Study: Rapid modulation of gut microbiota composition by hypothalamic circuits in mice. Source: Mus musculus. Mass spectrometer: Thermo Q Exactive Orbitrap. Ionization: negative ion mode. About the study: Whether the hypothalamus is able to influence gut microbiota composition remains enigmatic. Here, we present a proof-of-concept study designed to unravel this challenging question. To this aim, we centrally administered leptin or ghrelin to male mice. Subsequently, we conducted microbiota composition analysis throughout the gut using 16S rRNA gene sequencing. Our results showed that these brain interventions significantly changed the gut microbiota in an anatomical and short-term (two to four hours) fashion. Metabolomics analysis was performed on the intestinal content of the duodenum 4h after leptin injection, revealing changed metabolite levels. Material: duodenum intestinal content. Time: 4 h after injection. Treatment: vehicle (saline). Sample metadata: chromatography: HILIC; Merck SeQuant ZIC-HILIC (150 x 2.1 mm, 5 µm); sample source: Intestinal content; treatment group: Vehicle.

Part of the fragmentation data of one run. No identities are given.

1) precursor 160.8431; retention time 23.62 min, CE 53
ProductMz | norm. int.
--- | ---
64.979 | 3
77.044 | 3
91.989 | 5
91.994 | 5
160.843 | 100

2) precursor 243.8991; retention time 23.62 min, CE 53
ProductMz | norm. int.
--- | ---
58.872 | 4
61.988 | 100
66.577 | 5
81.669 | 5
106.487 | 5
116.819 | 6
137.797 | 5
163.154 | 5
180.178 | 5

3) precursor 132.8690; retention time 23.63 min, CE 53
ProductMz | norm. int.
--- | ---
60.055 | 11
68.996 | 55
71.014 | 13
90.989 | 11
106.023 | 14
132.869 | 100

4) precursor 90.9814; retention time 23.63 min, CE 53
ProductMz | norm. int.
--- | ---
54.431 | 80
57.760 | 85
59.564 | 70
62.335 | 80
66.204 | 80
67.127 | 83
68.746 | 88
70.284 | 87
72.103 | 81
79.977 | 80
84.017 | 86
86.699 | 100

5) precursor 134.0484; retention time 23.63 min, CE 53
ProductMz | norm. int.
--- | ---
92.026 | 29
107.038 | 48
112.862 | 17
134.049 | 100

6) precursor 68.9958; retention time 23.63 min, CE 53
ProductMz | norm. int.
--- | ---
52.654 | 85
59.351 | 86
60.023 | 93
65.953 | 100

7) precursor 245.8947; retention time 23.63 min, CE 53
ProductMz | norm. int.
--- | ---
61.988 | 100
112.505 | 2
153.102 | 3
204.500 | 2

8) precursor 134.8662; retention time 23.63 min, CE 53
ProductMz | norm. int.
--- | ---
58.934 | 6
65.015 | 37
66.010 | 20
68.034 | 8
89.025 | 24
92.026 | 100
121.968 | 7
134.867 | 49

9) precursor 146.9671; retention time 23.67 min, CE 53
ProductMz | norm. int.
--- | ---
61.988 | 100

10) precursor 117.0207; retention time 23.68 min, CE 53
ProductMz | norm. int.
--- | ---
62.193 | 17
73.030 | 100
73.833 | 12
85.829 | 12
89.733 | 14
91.992 | 26
117.021 | 20

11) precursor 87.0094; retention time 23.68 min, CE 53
ProductMz | norm. int.
--- | ---
55.794 | 60
69.774 | 100

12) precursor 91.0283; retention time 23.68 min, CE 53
ProductMz | norm. int.
--- | ---
51.028 | 100
55.900 | 78
59.044 | 80

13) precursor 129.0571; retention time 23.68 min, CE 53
ProductMz | norm. int.
--- | ---
84.944 | 100
91.989 | 27
104.897 | 21
114.119 | 19

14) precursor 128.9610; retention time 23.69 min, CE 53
ProductMz | norm. int.
--- | ---
53.677 | 17
75.137 | 17
84.944 | 100
88.742 | 20
91.992 | 32
103.831 | 16
105.233 | 16

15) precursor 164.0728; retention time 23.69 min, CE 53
ProductMz | norm. int.
--- | ---
52.669 | 60
56.622 | 62
58.208 | 65
75.939 | 74
91.989 | 100

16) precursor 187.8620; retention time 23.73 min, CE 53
ProductMz | norm. int.
--- | ---
61.988 | 100
141.869 | 57
159.880 | 42
187.862 | 5

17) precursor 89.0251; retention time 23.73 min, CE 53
ProductMz | norm. int.
--- | ---
50.482 | 2
56.678 | 2
59.234 | 2
59.534 | 2
67.120 | 2
71.014 | 3
85.432 | 2
89.025 | 100

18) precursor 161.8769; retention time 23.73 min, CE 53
ProductMz | norm. int.
--- | ---
50.034 | 23
66.985 | 26
91.994 | 29
99.994 | 29
134.960 | 28
143.867 | 100
161.877 | 61

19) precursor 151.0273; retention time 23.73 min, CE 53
ProductMz | norm. int.
--- | ---
60.251 | 47
76.434 | 58
77.301 | 52
84.354 | 47
95.105 | 52
100.005 | 58
101.625 | 49
114.696 | 55
151.027 | 100

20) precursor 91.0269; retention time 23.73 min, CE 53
ProductMz | norm. int.
--- | ---
68.532 | 100
82.854 | 89

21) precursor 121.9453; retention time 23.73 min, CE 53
ProductMz | norm. int.
--- | ---
59.981 | 18
61.988 | 100
66.035 | 20
91.991 | 32
94.031 | 23

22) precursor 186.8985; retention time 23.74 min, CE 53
ProductMz | norm. int.
--- | ---
61.988 | 100
64.989 | 11
91.990 | 13
105.912 | 12
122.896 | 48
142.146 | 10
168.054 | 10

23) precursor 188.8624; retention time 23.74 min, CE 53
ProductMz | norm. int.
--- | ---
61.988 | 100
76.078 | 14
91.991 | 35
104.004 | 16
124.893 | 25
140.103 | 18
160.881 | 25

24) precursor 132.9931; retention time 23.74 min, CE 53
ProductMz | norm. int.
--- | ---
58.027 | 28
68.996 | 100
115.005 | 42
121.949 | 33

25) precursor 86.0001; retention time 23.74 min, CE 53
ProductMz | norm. int.
--- | ---
54.052 | 38
73.257 | 37
86.000 | 100

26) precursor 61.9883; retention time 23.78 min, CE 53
ProductMz | norm. int.
--- | ---
61.988 | 100

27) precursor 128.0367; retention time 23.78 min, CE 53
ProductMz | norm. int.
--- | ---
73.541 | 7
77.191 | 6
82.031 | 9
120.145 | 8
128.037 | 100

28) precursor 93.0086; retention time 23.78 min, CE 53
ProductMz | norm. int.
--- | ---
55.891 | 100
61.477 | 81
63.854 | 86
73.330 | 93
80.649 | 93
91.205 | 93

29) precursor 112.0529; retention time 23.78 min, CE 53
ProductMz | norm. int.
--- | ---
59.289 | 4
59.331 | 4
98.094 | 4
98.851 | 4
112.053 | 100

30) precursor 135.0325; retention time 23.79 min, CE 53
ProductMz | norm. int.
--- | ---
65.015 | 46
66.010 | 14
87.929 | 4
89.025 | 16
91.990 | 9
92.026 | 100
116.031 | 5
135.033 | 66

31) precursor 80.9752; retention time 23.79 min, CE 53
ProductMz | norm. int.
--- | ---
53.645 | 100
58.439 | 90

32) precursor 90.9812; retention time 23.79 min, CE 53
ProductMz | norm. int.
--- | ---
51.333 | 82
65.857 | 86
67.938 | 92
71.274 | 100

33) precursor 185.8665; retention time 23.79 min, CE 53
ProductMz | norm. int.
--- | ---
57.976 | 16
61.988 | 100
74.056 | 14
91.989 | 23
139.874 | 92
157.884 | 48

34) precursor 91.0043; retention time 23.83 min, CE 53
ProductMz | norm. int.
--- | ---
52.729 | 99
53.387 | 79
54.730 | 81
59.145 | 100
60.773 | 85
62.139 | 75
63.303 | 71
78.059 | 91

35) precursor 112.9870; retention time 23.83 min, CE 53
ProductMz | norm. int.
--- | ---
68.996 | 100
91.993 | 3
112.987 | 3

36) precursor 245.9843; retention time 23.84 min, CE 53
ProductMz | norm. int.
--- | ---
61.988 | 100

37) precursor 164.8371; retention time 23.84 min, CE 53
ProductMz | norm. int.
--- | ---
70.909 | 12
80.315 | 13
109.826 | 16
110.596 | 13
126.596 | 12
130.253 | 12
134.630 | 11
164.837 | 100

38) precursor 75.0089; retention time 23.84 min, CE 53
ProductMz | norm. int.
--- | ---
52.666 | 13
53.182 | 11
68.379 | 13
71.911 | 14
75.009 | 100

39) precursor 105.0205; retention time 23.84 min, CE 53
ProductMz | norm. int.
--- | ---
53.085 | 8
59.014 | 100
63.026 | 10
66.094 | 13

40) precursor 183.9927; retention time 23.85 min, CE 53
ProductMz | norm. int.
--- | ---
57.976 | 24
68.996 | 100
69.999 | 48
77.961 | 11
112.987 | 12
113.991 | 22
143.117 | 10

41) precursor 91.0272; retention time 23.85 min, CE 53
ProductMz | norm. int.
--- | ---
52.024 | 72
55.372 | 85
56.142 | 96
74.146 | 85
77.353 | 100
82.964 | 94
84.051 | 92
86.578 | 86

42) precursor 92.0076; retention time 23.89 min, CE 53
ProductMz | norm. int.
--- | ---
57.434 | 78
60.470 | 100
62.089 | 94
65.515 | 87
75.092 | 100
79.333 | 83
86.575 | 87

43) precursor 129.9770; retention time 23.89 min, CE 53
ProductMz | norm. int.
--- | ---
59.391 | 3
61.988 | 100
66.107 | 3
86.892 | 3
91.992 | 4
100.579 | 4

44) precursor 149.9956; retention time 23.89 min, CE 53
ProductMz | norm. int.
--- | ---
53.089 | 73
54.105 | 100
146.872 | 94

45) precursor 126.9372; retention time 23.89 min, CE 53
ProductMz | norm. int.
--- | ---
62.534 | 9
69.120 | 9
71.266 | 9
75.763 | 9
82.947 | 100
90.719 | 12
115.489 | 11

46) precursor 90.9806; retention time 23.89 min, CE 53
ProductMz | norm. int.
--- | ---
57.853 | 92
60.415 | 85
65.572 | 84
75.325 | 100

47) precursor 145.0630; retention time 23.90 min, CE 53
ProductMz | norm. int.
--- | ---
55.984 | 51
64.065 | 50
82.038 | 60
91.990 | 100
141.933 | 54

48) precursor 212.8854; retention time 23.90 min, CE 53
ProductMz | norm. int.
--- | ---
57.059 | 19
61.988 | 96
91.991 | 22
120.900 | 100

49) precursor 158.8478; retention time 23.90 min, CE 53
ProductMz | norm. int.
--- | ---
52.199 | 71
72.833 | 68
87.744 | 87
94.629 | 73
141.390 | 86
158.848 | 100

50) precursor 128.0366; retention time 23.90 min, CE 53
ProductMz | norm. int.
--- | ---
56.993 | 25
71.482 | 22
72.080 | 21
84.944 | 100
87.625 | 22
109.589 | 22

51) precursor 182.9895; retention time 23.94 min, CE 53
ProductMz | norm. int.
--- | ---
68.996 | 100
112.987 | 25

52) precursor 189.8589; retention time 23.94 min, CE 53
ProductMz | norm. int.
--- | ---
61.988 | 100
91.993 | 3
143.867 | 56
161.877 | 41
189.859 | 6

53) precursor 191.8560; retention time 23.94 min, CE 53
ProductMz | norm. int.
--- | ---
51.059 | 5
61.988 | 100
92.124 | 8
141.092 | 8
145.864 | 43
163.874 | 25

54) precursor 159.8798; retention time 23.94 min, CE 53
ProductMz | norm. int.
--- | ---
61.988 | 93
72.025 | 23
91.991 | 24
141.870 | 100
142.870 | 23
159.880 | 73

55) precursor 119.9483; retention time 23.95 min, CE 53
ProductMz | norm. int.
--- | ---
51.447 | 5
61.988 | 100
91.993 | 7
92.937 | 6
98.303 | 7
105.683 | 6
109.303 | 6

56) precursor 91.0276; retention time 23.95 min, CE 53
ProductMz | norm. int.
--- | ---
52.137 | 88
55.870 | 95
60.714 | 93
88.638 | 100

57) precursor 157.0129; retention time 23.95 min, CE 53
ProductMz | norm. int.
--- | ---
53.424 | 31
61.118 | 36
66.109 | 34
89.025 | 100
105.251 | 47
111.642 | 36
118.560 | 36

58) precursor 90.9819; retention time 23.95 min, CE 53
ProductMz | norm. int.
--- | ---
54.732 | 82
55.257 | 85
78.391 | 100

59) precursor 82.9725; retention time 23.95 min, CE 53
ProductMz | norm. int.
--- | ---
50.461 | 100
56.016 | 90
59.581 | 90
60.281 | 78
70.363 | 94
71.539 | 93

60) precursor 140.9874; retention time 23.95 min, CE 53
ProductMz | norm. int.
--- | ---
59.262 | 72
91.993 | 100
93.783 | 77
104.316 | 78
109.385 | 85

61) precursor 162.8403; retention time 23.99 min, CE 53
ProductMz | norm. int.
--- | ---
61.988 | 14
71.043 | 4
91.989 | 6
156.832 | 5
162.840 | 100

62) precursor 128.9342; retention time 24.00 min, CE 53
ProductMz | norm. int.
--- | ---
53.415 | 16
57.843 | 20
62.551 | 13
74.613 | 16
81.838 | 14
84.940 | 15
84.944 | 100
85.030 | 17
86.806 | 19

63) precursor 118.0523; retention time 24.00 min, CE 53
ProductMz | norm. int.
--- | ---
50.675 | 47
62.219 | 52
70.445 | 53
71.880 | 56
73.265 | 52
74.025 | 100
82.242 | 49
107.118 | 54

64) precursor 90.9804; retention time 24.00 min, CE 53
ProductMz | norm. int.
--- | ---
50.624 | 85
67.596 | 100

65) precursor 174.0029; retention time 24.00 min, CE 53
ProductMz | norm. int.
--- | ---
61.988 | 100
67.815 | 8
73.590 | 8
77.741 | 11
91.993 | 18
107.194 | 11
133.129 | 11
150.203 | 10

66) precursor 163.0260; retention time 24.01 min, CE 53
ProductMz | norm. int.
--- | ---
54.899 | 19
61.989 | 100
77.105 | 24
91.991 | 34
96.901 | 22

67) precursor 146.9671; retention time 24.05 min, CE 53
ProductMz | norm. int.
--- | ---
61.988 | 100

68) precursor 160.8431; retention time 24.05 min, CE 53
ProductMz | norm. int.
--- | ---
68.049 | 4
91.990 | 8
147.139 | 4
160.843 | 100

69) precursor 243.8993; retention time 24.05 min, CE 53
ProductMz | norm. int.
--- | ---
61.988 | 100
73.887 | 2
89.927 | 5
91.993 | 2
154.932 | 2
165.824 | 2
182.824 | 2
197.908 | 2
243.901 | 3

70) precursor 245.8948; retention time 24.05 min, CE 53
ProductMz | norm. int.
--- | ---
61.988 | 100
100.119 | 2
105.800 | 2
115.873 | 2
152.639 | 2
159.610 | 2

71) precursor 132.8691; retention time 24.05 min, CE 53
ProductMz | norm. int.
--- | ---
61.765 | 14
68.996 | 57
81.188 | 17
82.297 | 17
113.789 | 17
115.005 | 19
132.869 | 100

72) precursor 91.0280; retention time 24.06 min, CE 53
ProductMz | norm. int.
--- | ---
63.976 | 90
68.486 | 90
73.247 | 100

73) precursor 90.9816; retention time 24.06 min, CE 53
ProductMz | norm. int.
--- | ---
57.030 | 99
73.646 | 100
84.124 | 97

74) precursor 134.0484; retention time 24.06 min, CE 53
ProductMz | norm. int.
--- | ---
52.157 | 14
58.705 | 13
60.144 | 15
80.732 | 14
92.026 | 24
97.560 | 13
102.181 | 14
104.155 | 13
107.038 | 24
131.336 | 14
134.049 | 100

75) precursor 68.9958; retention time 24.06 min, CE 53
ProductMz | norm. int.
--- | ---
52.243 | 87
58.125 | 100

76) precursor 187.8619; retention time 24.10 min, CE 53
ProductMz | norm. int.
--- | ---
61.988 | 100
141.869 | 60
159.880 | 41
187.862 | 7

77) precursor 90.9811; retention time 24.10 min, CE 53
ProductMz | norm. int.
--- | ---
53.489 | 97
53.556 | 100
55.135 | 78
73.066 | 79
83.042 | 97

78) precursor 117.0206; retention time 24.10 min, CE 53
ProductMz | norm. int.
--- | ---
65.991 | 14
73.030 | 100
91.993 | 15
99.927 | 19
117.020 | 15

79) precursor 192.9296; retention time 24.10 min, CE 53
ProductMz | norm. int.
--- | ---
61.988 | 68
71.016 | 50
89.926 | 54
90.934 | 100

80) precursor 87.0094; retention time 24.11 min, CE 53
ProductMz | norm. int.
--- | ---
52.422 | 73
54.841 | 73
56.962 | 68
57.788 | 71
60.294 | 75
64.554 | 100
84.930 | 79
85.295 | 88

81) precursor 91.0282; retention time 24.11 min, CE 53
ProductMz | norm. int.
--- | ---
51.325 | 70
54.894 | 100
56.329 | 93
80.403 | 87

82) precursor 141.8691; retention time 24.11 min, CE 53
ProductMz | norm. int.
--- | ---
53.030 | 41
79.948 | 54
91.989 | 100
91.994 | 74
115.124 | 39

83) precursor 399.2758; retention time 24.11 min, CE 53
ProductMz | norm. int.
--- | ---
91.989 | 100
108.029 | 68
168.009 | 86
199.198 | 67
312.346 | 89

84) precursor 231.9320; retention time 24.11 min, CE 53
ProductMz | norm. int.
--- | ---
50.331 | 13
54.748 | 12
61.988 | 100
69.262 | 15
75.444 | 14
91.993 | 22
99.927 | 29
115.745 | 18
152.640 | 15
154.669 | 18
176.573 | 23

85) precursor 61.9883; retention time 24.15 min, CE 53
ProductMz | norm. int.
--- | ---
61.988 | 100

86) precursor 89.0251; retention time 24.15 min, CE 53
ProductMz | norm. int.
--- | ---
69.539 | 2
75.093 | 2
76.171 | 2
85.777 | 2
86.151 | 2
89.025 | 100

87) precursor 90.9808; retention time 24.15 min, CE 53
ProductMz | norm. int.
--- | ---
50.018 | 63
50.987 | 75
53.893 | 80
54.079 | 77
62.012 | 76
62.929 | 92
63.069 | 95
63.073 | 70
65.888 | 93
71.985 | 87
75.030 | 75
77.950 | 100
85.921 | 81

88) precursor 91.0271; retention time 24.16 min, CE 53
ProductMz | norm. int.
--- | ---
51.290 | 90
57.674 | 90
59.551 | 100
60.776 | 99
68.382 | 93

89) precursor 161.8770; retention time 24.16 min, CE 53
ProductMz | norm. int.
--- | ---
61.887 | 35
91.991 | 47
143.867 | 100
161.877 | 78

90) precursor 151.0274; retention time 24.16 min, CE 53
ProductMz | norm. int.
--- | ---
55.709 | 83
56.406 | 80
66.161 | 88
82.192 | 100
90.635 | 78
90.805 | 80
108.579 | 81
108.639 | 84

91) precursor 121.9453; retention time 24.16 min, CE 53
ProductMz | norm. int.
--- | ---
51.902 | 14
61.988 | 100
91.981 | 17
94.031 | 30
